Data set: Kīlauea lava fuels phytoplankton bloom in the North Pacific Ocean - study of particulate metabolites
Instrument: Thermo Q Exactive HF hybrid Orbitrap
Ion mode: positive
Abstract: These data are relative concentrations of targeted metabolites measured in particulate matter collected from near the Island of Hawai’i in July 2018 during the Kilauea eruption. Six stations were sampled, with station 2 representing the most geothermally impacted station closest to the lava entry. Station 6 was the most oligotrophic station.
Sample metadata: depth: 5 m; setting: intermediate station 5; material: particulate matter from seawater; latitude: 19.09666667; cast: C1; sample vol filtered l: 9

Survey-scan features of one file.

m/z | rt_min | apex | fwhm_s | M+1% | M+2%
245.1359 | 1.74 | 5.3e4 | 5 | - | -
161.0961 | 1.74 | 4.2e4 | 46 | - | -
139.9879 | 1.75 | 3.1e5 | 235 | - | -
223.0965 | 1.75 | 9.5e4 | 213 | - | -
204.9668 | 1.75 | 8.1e4 | 153 | - | -
328.1602 | 1.75 | 7.6e4 | 6 | - | -
429.2710 | 1.75 | 6.2e4 | 3 | - | -
281.1496 | 1.75 | 4.7e4 | 3 | - | -
333.1156 | 1.75 | 4.6e4 | 6 | - | -
167.0701 | 1.75 | 4.1e4 | 5 | - | -
293.8549 | 1.75 | 4.0e4 | 5 | - | -
160.0226 | 1.76 | 6.8e4 | 2 | - | -
113.0170 | 1.76 | 3.3e4 | 3 | - | -
134.0635 | 1.76 | 1.7e5 | 5 | - | -
111.5217 | 1.76 | 4.9e4 | 4 | - | -
193.1435 | 1.76 | 4.5e4 | 5 | - | -
118.9676 | 1.76 | 3.8e4 | 89 | - | -
215.1253 | 1.77 | 4.2e5 | 5 | 9 | -
114.0737 | 1.77 | 2.6e5 | 3 | - | -
146.9613 | 1.77 | 1.5e5 | 157 | - | -
99.0141 | 1.77 | 8.4e4 | 4 | - | -
230.1400 | 1.77 | 5.2e4 | 5 | - | -
173.9593 | 1.77 | 4.3e4 | 9 | - | -
107.0495 | 1.77 | 3.6e4 | 12 | - | -
157.0472 | 1.77 | 3.5e4 | 27 | - | -
121.0650 | 1.77 | 3.3e4 | 11 | - | -
141.9835 | 1.78 | 9.9e4 | 20 | - | -
114.9673 | 1.78 | 5.4e4 | 118 | - | -
129.0527 | 1.78 | 3.7e4 | 3 | - | -
163.0753 | 1.78 | 3.6e4 | 37 | - | -
171.9593 | 1.78 | 3.6e4 | 18 | - | -
295.1289 | 1.79 | 2.0e5 | 4 | 17 | -
160.0227 | 1.79 | 7.0e4 | 2 | - | -
101.0965 | 1.79 | 3.7e4 | 105 | - | -
97.5148 | 1.79 | 8.1e4 | 81 | - | -
183.9884 | 1.79 | 6.1e4 | 5 | - | -
158.1540 | 1.79 | 3.8e4 | 10 | - | -
131.9743 | 1.80 | 8.3e5 | 175 | - | -
128.9509 | 1.81 | 5.5e5 | 213 | - | -
208.1332 | 1.81 | 3.5e4 | 9 | - | -
